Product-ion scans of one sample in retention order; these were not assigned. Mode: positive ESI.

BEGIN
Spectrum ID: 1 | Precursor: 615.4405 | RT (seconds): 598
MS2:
134.0971 4.9
160.0783 5.0
216.1416 100.0
217.1436 13.9
218.1392 4.2
598.4179 5.5
612.4674 3.4
END

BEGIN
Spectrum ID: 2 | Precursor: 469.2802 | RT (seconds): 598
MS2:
215.1759 7.5
249.0677 6.2
305.1241 6.4
307.2216 8.5
308.2337 9.8
361.1962 7.8
393.2985 19.3
413.2672 14.3
466.5366 100.0
467.2370 5.7
467.3802 5.4
467.5347 52.9
469.2785 19.7
END

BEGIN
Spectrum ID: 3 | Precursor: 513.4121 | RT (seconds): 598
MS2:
124.0868 4.6
413.2663 5.0
414.2626 2.7
510.4274 3.3
510.4896 2.5
510.5640 4.1
511.3901 4.3
511.4252 4.0
513.4116 100.0
END

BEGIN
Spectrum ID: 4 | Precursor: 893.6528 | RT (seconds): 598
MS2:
115.0734 10.2
118.0953 8.5
157.1207 8.1
173.1181 23.3
175.1325 8.8
179.1163 9.3
219.1604 12.8
562.3663 8.4
665.4432 8.0
709.4677 9.9
723.4885 9.5
767.5167 10.8
795.5474 8.0
889.5602 11.0
889.7043 10.8
890.6978 9.5
891.6325 9.1
893.6539 100.0
END

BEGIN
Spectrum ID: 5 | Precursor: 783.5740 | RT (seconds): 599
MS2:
301.1411 7.6
307.2287 5.4
359.2570 5.1
393.2971 100.0
394.3001 23.0
395.3034 5.4
413.2655 51.3
414.2696 10.8
609.4507 3.4
END

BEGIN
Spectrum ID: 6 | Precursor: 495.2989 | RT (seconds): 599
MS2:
242.2867 5.0
300.2891 5.7
413.2609 8.0
414.2701 17.8
492.4538 6.4
493.3092 8.2
493.4551 6.3
495.2996 100.0
END

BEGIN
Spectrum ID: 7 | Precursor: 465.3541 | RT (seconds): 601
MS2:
463.2985 4.6
465.3541 100.0
END

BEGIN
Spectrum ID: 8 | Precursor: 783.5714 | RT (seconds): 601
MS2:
113.0618 13.1
161.1162 9.5
173.1148 11.9
301.0848 17.0
307.2273 17.1
313.2705 10.7
373.1094 12.4
385.1850 10.1
391.2806 77.6
392.2836 22.8
393.2957 61.0
394.3036 23.4
413.2654 100.0
414.2710 28.0
447.2730 11.3
569.3273 12.0
609.4463 10.0
621.4117 13.1
END

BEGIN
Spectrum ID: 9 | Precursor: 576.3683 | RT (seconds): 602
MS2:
173.1509 2.2
211.1009 2.4
216.1403 7.5
217.1474 2.3
218.1417 2.4
219.1383 2.2
219.1730 2.7
361.2358 21.9
362.2390 6.3
387.2492 19.4
388.2506 6.5
409.2641 2.0
489.3915 3.0
559.3940 2.4
562.5052 1.6
563.4668 2.4
574.4048 1.6
576.3698 100.0
END

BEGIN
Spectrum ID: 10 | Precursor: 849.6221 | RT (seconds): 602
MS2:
115.0755 8.3
117.0910 8.1
137.0947 5.7
157.1022 7.2
157.1231 10.0
173.1177 7.1
186.1266 6.0
197.1395 7.0
219.1596 9.6
233.1726 13.4
453.2944 5.6
469.3227 5.9
665.4398 6.4
709.4749 6.6
795.5449 6.2
839.5673 6.4
845.6643 6.9
849.6241 100.0
END

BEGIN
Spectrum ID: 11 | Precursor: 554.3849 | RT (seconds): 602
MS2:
168.0820 5.8
216.1416 100.0
217.1449 13.8
343.3245 4.8
401.3628 5.1
413.2647 5.6
517.2527 4.4
535.4576 4.6
552.3580 6.8
552.4291 4.4
554.3899 7.8
END

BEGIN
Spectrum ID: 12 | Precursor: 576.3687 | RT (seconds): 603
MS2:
129.0695 2.9
139.0366 2.3
188.0515 2.6
216.1417 12.8
217.1439 4.3
218.1377 4.4
219.1031 2.2
219.1380 2.4
249.1122 2.4
275.1292 2.7
361.2343 36.0
362.2370 6.7
363.2433 3.4
387.2491 19.0
388.2569 4.8
517.4664 2.2
574.4624 2.1
576.3689 100.0
END

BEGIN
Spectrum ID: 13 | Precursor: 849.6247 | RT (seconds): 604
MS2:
103.0743 6.4
115.0777 4.2
117.0900 11.4
143.1125 4.1
161.1139 9.8
186.1240 4.5
219.1605 4.5
233.1753 8.9
285.1791 4.1
387.2346 4.6
723.4914 6.0
781.5299 4.2
825.5591 4.6
839.5697 4.1
845.6725 6.5
846.6705 5.5
847.5278 4.7
849.6234 100.0
END

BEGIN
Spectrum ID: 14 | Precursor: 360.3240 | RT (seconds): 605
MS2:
359.2500 1.6
360.2335 10.7
360.3239 100.0
END

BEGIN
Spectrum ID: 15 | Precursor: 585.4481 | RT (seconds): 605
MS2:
249.1093 5.9
278.2863 6.7
307.2237 5.7
339.3562 6.9
349.2245 6.3
360.3234 5.4
511.3770 8.0
512.3831 10.0
529.3909 8.3
541.4637 4.2
568.4521 6.2
582.4091 4.9
583.3050 4.6
585.4466 100.0
END

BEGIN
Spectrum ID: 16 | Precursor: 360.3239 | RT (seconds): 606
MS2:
131.0850 2.1
360.3234 100.0
END

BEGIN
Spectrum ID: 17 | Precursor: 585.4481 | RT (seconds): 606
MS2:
249.1049 3.2
278.2806 3.9
313.2773 3.2
333.1659 2.8
511.3775 3.8
512.3766 3.8
529.3904 8.2
530.3933 3.1
543.2097 2.5
582.3553 2.5
583.4407 3.7
585.4475 100.0
END

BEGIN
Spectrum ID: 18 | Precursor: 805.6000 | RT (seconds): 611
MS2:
113.0607 5.7
115.0742 9.2
117.0913 8.0
147.0999 4.6
161.1173 8.7
313.2720 6.2
413.2674 17.6
431.2742 5.5
505.3412 5.0
563.3693 5.9
621.4272 8.9
622.4302 4.7
665.4429 7.4
679.4607 4.9
723.4802 4.8
802.6504 5.9
803.5372 4.8
805.6004 100.0
END

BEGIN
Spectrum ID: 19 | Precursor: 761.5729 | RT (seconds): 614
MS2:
117.0918 6.2
145.1188 4.2
157.1228 7.5
175.1360 4.1
219.1566 5.3
233.1720 6.1
283.2673 6.4
313.2721 4.0
389.2535 7.5
401.2492 4.2
438.2876 4.5
478.2973 4.8
489.2975 4.3
651.4222 5.9
757.6303 7.9
758.5560 5.3
759.5338 4.4
761.5765 100.0
END

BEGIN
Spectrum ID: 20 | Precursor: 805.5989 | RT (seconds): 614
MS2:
115.0737 14.9
117.0907 11.6
175.1325 12.3
266.1786 8.2
288.1951 8.7
331.2022 8.9
413.2640 19.6
431.2769 11.3
433.2753 9.2
449.2896 8.1
549.3551 9.2
563.3777 9.4
585.4442 10.5
607.3950 8.2
737.5104 9.8
781.5300 10.2
803.5713 11.0
805.5990 100.0
END

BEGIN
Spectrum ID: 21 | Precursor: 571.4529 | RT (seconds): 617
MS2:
216.1409 7.7
217.1413 4.7
218.1384 5.2
266.2831 5.4
514.4331 4.9
552.5314 5.8
569.4437 4.1
571.4552 100.0
END

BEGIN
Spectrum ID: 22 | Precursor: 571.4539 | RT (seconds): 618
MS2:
117.0909 2.6
216.1417 7.1
309.1907 3.6
515.4301 2.6
552.5345 3.2
568.5015 3.3
569.4617 2.8
571.4555 100.0
END

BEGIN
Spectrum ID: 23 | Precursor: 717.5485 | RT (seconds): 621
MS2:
175.1347 4.5
211.2090 3.7
231.1520 5.1
233.1906 6.4
285.2434 5.1
307.2249 4.8
335.2229 4.2
345.2165 3.8
491.2576 6.1
491.3205 3.7
549.3594 4.8
563.3690 4.3
630.4424 4.0
713.5980 3.7
714.3687 7.9
714.6031 4.8
715.5341 3.9
717.5491 100.0
END

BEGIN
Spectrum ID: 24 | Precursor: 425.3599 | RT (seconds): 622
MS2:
411.3712 5.4
423.3101 9.2
423.3415 6.1
425.3602 100.0
END

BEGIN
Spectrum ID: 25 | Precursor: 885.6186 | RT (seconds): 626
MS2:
101.0606 64.3
115.0753 100.0
117.0918 78.5
157.1210 50.5
161.1169 63.6
173.1162 55.2
175.1318 81.8
219.1577 67.5
233.1790 48.4
389.2457 41.1
549.3556 46.0
593.3963 39.7
607.3997 53.8
609.2676 38.8
621.4225 46.5
666.4512 43.0
709.4670 40.2
825.5596 43.7
END

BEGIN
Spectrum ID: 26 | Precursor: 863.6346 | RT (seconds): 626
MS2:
115.0756 17.0
117.0901 27.3
161.1171 14.9
173.1169 15.7
175.1319 13.5
219.1573 16.0
233.1727 18.6
441.2949 21.5
447.2893 14.2
491.3148 23.4
504.3242 11.6
505.3374 17.3
607.4143 13.1
665.4445 17.9
795.5053 69.4
796.5126 24.2
861.6075 19.4
863.6454 100.0
END

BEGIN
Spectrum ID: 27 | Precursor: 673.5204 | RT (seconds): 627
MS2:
131.0836 8.2
166.0558 4.5
172.0956 10.0
219.1331 5.0
254.0992 24.8
255.1025 8.2
338.3407 16.4
339.3421 5.3
511.3203 4.7
620.4161 7.0
670.5092 7.1
671.4922 20.7
673.5218 100.0
END

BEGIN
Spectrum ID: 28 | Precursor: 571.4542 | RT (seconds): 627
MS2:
552.5248 6.8
568.4451 5.2
569.4517 36.5
569.5475 7.9
571.4528 100.0
END

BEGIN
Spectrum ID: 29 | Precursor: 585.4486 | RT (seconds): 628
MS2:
105.0663 2.8
264.2711 3.3
441.2141 19.0
442.2155 6.3
473.3165 2.6
497.2783 62.6
498.2823 25.4
499.2847 6.7
511.3802 6.9
513.3821 2.5
529.3825 5.5
530.3853 4.4
539.2924 25.2
540.2921 8.6
582.5486 2.9
583.3174 26.0
583.4374 2.6
585.4494 100.0
END

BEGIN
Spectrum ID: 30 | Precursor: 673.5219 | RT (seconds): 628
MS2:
172.0978 7.0
194.0760 4.1
247.0475 2.7
254.0997 19.9
255.1044 4.4
263.1649 3.4
271.1635 2.9
295.2047 3.5
338.3466 7.6
344.3172 4.1
375.2525 2.9
441.2922 4.3
505.3431 2.8
670.5067 3.6
671.4830 15.3
673.5211 100.0
END

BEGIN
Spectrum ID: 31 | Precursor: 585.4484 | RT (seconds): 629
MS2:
397.3816 3.9
441.2166 13.7
442.2213 5.3
443.2212 3.6
487.3608 4.6
497.2779 48.7
498.2807 17.5
511.3745 11.4
512.3862 3.4
513.3858 3.4
528.3807 4.3
529.3893 11.0
539.2866 17.0
540.2943 11.1
541.2944 5.8
583.3161 16.9
583.4311 8.3
585.4495 100.0
END

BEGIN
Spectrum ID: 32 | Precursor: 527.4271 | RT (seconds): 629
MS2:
109.0753 5.1
219.1763 5.9
220.1820 3.8
235.1700 7.2
524.6045 7.4
525.3091 3.0
527.4263 100.0
END

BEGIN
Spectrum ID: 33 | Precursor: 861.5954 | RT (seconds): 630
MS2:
115.0758 20.8
117.0907 15.1
161.1183 10.5
173.1199 11.3
175.1314 10.5
186.1244 10.5
389.2487 7.6
441.2975 100.0
442.3008 23.8
506.3408 8.3
651.4321 11.0
665.4393 8.3
723.4789 13.2
767.5083 8.0
825.5509 8.2
858.6846 11.3
859.6049 8.6
861.5930 10.1
END

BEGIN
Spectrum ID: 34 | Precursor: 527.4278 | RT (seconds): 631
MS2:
167.0721 2.8
219.1713 3.6
235.1653 5.6
524.5987 9.4
525.3914 3.5
527.4280 100.0
END

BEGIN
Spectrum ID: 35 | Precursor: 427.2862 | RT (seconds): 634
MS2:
409.3344 3.6
410.3931 4.3
424.4886 3.4
425.2858 4.9
425.3596 7.6
427.2860 100.0
END

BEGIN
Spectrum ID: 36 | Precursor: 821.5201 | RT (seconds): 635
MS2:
117.0925 7.5
173.1179 6.8
175.1324 12.8
233.1771 6.3
335.2564 6.2
336.2589 7.5
505.3306 5.9
517.2773 6.4
519.2944 24.7
520.2966 5.5
543.2955 6.2
544.2906 7.0
665.4412 6.2
723.4855 6.6
737.5054 7.7
781.5299 6.3
819.6183 38.8
821.5194 100.0
END

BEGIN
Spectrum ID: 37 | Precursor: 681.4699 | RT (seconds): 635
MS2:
175.1346 5.8
234.1930 5.2
268.1157 4.9
273.1869 3.1
375.2368 3.5
448.2993 4.6
449.2892 5.0
563.3742 4.6
677.5218 4.1
678.5034 6.6
679.5762 3.7
681.4689 100.0
END

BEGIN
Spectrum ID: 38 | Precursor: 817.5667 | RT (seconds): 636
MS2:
115.0765 42.0
117.0943 28.7
175.1339 58.8
233.1738 38.8
273.1815 28.2
333.2451 30.3
335.2576 100.0
359.2576 35.5
361.2729 29.0
505.3361 31.8
585.4521 31.7
637.4847 81.3
638.4868 45.7
679.4574 47.7
814.6515 31.0
815.5240 67.5
815.6561 36.7
816.0602 30.3
END

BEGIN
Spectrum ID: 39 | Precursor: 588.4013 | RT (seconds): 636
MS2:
105.0708 1.7
135.1174 1.7
199.1479 1.7
311.2592 2.3
358.2548 2.2
392.2429 2.3
511.3769 2.2
512.3707 1.7
515.3470 4.0
516.3530 2.1
529.3779 2.0
546.3901 37.0
547.3943 12.3
548.3899 5.9
569.4637 2.7
585.4493 19.8
586.4506 15.9
588.4016 100.0
END

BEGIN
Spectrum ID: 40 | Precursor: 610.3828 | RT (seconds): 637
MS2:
157.0998 5.2
161.0964 4.4
237.1114 2.7
287.2320 3.5
289.1541 4.5
307.2296 4.9
309.2414 8.4
310.2429 4.0
326.1773 3.9
355.0676 2.6
564.4661 2.7
593.4474 2.9
607.4612 4.1
608.4263 3.2
610.3832 100.0
END

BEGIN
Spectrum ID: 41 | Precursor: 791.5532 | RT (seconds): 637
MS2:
101.0598 34.3
115.0753 43.8
117.0919 62.7
161.1187 32.4
175.1333 36.9
292.2185 28.3
307.2292 48.4
309.2409 100.0
389.2520 30.9
493.2791 28.6
505.3366 28.4
563.3815 64.8
611.4741 28.8
621.4186 36.4
622.4190 30.5
679.4663 36.4
789.5497 28.6
791.5519 53.3
END

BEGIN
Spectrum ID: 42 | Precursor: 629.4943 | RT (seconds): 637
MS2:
147.1131 11.3
168.0728 4.5
175.1284 4.3
185.1355 6.5
231.1949 7.3
331.2213 4.0
347.2163 11.1
396.2477 4.4
429.2841 4.4
627.4478 7.0
629.4958 100.0
END

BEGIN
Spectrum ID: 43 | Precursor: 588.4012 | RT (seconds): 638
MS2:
175.1557 2.2
311.2641 2.6
321.1653 4.8
333.2433 1.9
358.2563 1.6
392.2436 4.4
515.3493 3.8
516.3509 1.7
529.3658 1.7
546.3893 29.8
546.4630 1.6
547.3932 14.0
548.3961 4.8
549.3872 1.7
569.4568 2.4
585.4474 19.1
586.4512 13.3
588.4011 100.0
END

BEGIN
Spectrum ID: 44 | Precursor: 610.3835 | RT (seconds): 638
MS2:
95.0917 3.0
109.1023 4.4
119.0840 7.0
188.1595 3.0
203.1776 5.3
271.1513 6.5
285.2216 4.5
307.2278 7.3
608.3957 3.4
610.3841 100.0
END

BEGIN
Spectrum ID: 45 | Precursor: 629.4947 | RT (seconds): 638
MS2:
121.0633 10.7
147.0778 5.1
159.1169 6.2
214.1565 5.9
347.2230 8.1
397.2927 3.5
585.4449 3.4
627.4498 5.7
629.4944 100.0
END

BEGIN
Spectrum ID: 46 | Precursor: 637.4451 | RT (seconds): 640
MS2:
129.0717 4.2
172.1059 3.6
173.1555 5.3
231.2035 4.6
330.2484 3.6
635.4796 4.1
637.4438 100.0
END

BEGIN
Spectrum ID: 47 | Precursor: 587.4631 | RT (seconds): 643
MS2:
121.0641 6.8
133.1030 3.2
165.0921 3.1
233.2140 2.1
333.2472 2.7
335.1843 2.5
347.1871 3.0
511.3737 3.8
512.3757 2.5
529.3914 2.7
530.4017 2.1
546.3886 6.6
547.3929 3.2
567.4437 3.9
567.5463 2.9
585.4495 43.9
585.5668 2.5
587.4644 100.0
END

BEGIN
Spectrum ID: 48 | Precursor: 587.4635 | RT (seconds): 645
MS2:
105.0684 5.5
201.1580 5.2
261.2192 5.5
285.2431 21.2
335.1869 5.1
347.1833 4.8
359.2529 4.3
473.3293 4.3
511.3736 13.2
512.3741 6.5
529.3861 4.6
546.3820 3.7
549.3705 3.9
569.4488 4.8
570.4847 3.5
584.4738 5.7
585.4520 73.5
587.4622 100.0
END

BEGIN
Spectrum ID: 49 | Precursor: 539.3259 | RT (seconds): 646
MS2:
285.2441 4.7
309.2434 5.5
385.1526 6.0
441.2150 15.9
442.2210 7.6
487.2628 4.7
497.2785 36.7
498.2828 10.1
520.4458 4.5
536.6108 3.5
537.4069 4.6
537.4422 4.7
537.6146 3.8
539.3276 100.0
END

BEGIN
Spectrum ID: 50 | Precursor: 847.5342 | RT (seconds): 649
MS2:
117.0910 32.6
161.1162 28.7
173.1155 24.1
175.1323 28.3
219.1594 16.9
231.1587 16.0
233.1739 19.9
447.2932 19.2
543.2901 31.1
545.3039 26.4
563.3718 18.8
607.3986 17.9
620.4003 15.7
621.4139 28.0
767.5074 15.1
781.5368 20.9
825.5439 20.1
847.5336 100.0
END

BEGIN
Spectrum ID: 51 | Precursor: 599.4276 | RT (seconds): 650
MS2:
267.2660 7.5
283.2525 5.7
333.1673 95.8
334.1704 16.3
335.1691 5.9
597.4049 12.4
599.4268 100.0
END

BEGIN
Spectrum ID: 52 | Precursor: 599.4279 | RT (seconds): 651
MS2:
332.8408 4.5
333.1656 52.3
334.1730 10.1
499.3424 5.2
597.4097 12.1
597.6414 5.1
599.4296 100.0
END

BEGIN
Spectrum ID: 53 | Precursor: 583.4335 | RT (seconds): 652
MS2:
145.1012 1.4
178.0944 2.1
187.0726 6.6
209.1157 3.9
237.1088 2.2
252.2783 2.4
262.2564 1.4
326.3130 3.3
483.3463 6.6
484.3450 3.0
498.3680 2.1
511.3770 3.2
512.3842 1.9
529.3848 3.2
539.3267 1.9
564.4753 1.7
581.3810 2.9
583.4336 100.0
END

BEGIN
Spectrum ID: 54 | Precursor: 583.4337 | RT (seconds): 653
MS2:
162.0974 1.3
187.0731 7.4
207.1021 1.3
209.1166 2.0
264.2667 1.8
293.1672 1.3
483.3422 8.8
484.3484 3.2
487.3382 1.3
498.3672 2.4
511.3723 2.8
529.3818 1.8
546.5269 1.3
555.4427 1.4
563.4624 1.3
564.5356 2.6
581.3913 1.5
583.4349 100.0
END

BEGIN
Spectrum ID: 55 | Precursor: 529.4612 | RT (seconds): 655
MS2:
149.0981 3.9
161.0952 8.2
179.1027 9.8
180.1096 3.9
217.1626 4.0
219.1726 29.0
220.1782 5.2
233.1882 5.3
235.1701 29.8
236.1725 11.3
251.2625 5.4
280.1200 7.8
417.3394 4.2
487.4503 9.3
488.4564 6.0
526.5048 4.9
527.4322 6.3
529.4614 100.0
END

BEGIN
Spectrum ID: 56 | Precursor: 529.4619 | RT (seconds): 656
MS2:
161.0959 10.7
163.1099 11.5
167.0664 4.8
179.1076 26.2
217.1600 4.9
219.1741 64.2
220.1757 11.7
221.1146 5.4
233.1917 10.7
235.1690 74.4
236.1756 13.8
259.1730 8.8
263.1620 6.8
417.3388 6.8
487.4475 5.5
488.4500 8.2
526.3382 5.2
529.4617 100.0
END

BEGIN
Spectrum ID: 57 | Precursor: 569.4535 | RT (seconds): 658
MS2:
125.0988 4.7
294.2414 7.3
313.2726 6.8
314.2715 5.4
383.1358 7.3
439.1989 7.0
514.4255 4.3
515.4349 4.4
550.5513 5.1
551.3297 4.7
552.3363 7.1
567.4390 21.3
569.4535 100.0
END

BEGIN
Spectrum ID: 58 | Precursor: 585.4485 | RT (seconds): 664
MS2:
187.0739 6.0
232.1047 5.4
511.3684 17.0
529.3866 7.8
546.3818 5.8
583.4343 59.0
585.4473 100.0
END

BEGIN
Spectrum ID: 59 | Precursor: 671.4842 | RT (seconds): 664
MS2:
117.0910 6.4
172.1024 7.4
186.1227 7.0
215.1407 5.7
279.2199 4.4
447.2852 6.0
505.3307 6.8
517.4667 6.4
518.4589 7.2
585.4465 31.1
586.4512 11.6
668.5823 4.4
669.4009 5.1
669.4630 13.0
669.5200 18.8
671.4852 100.0
END

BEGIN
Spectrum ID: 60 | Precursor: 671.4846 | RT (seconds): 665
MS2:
111.0922 5.0
175.1354 8.2
235.1573 4.8
269.2541 4.3
331.2256 3.4
447.2759 7.3
448.2728 3.9
517.4620 4.6
518.4670 4.8
541.4584 5.9
542.4635 4.8
585.4494 23.7
586.4476 9.9
668.4634 4.0
669.4591 7.5
669.5201 5.3
671.4830 100.0
END

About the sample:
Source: Cyanobacteria
Acquired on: maXis
Study: Cyanobacteria Plate 32 33 34
Keywords: cyanobacterial extracts
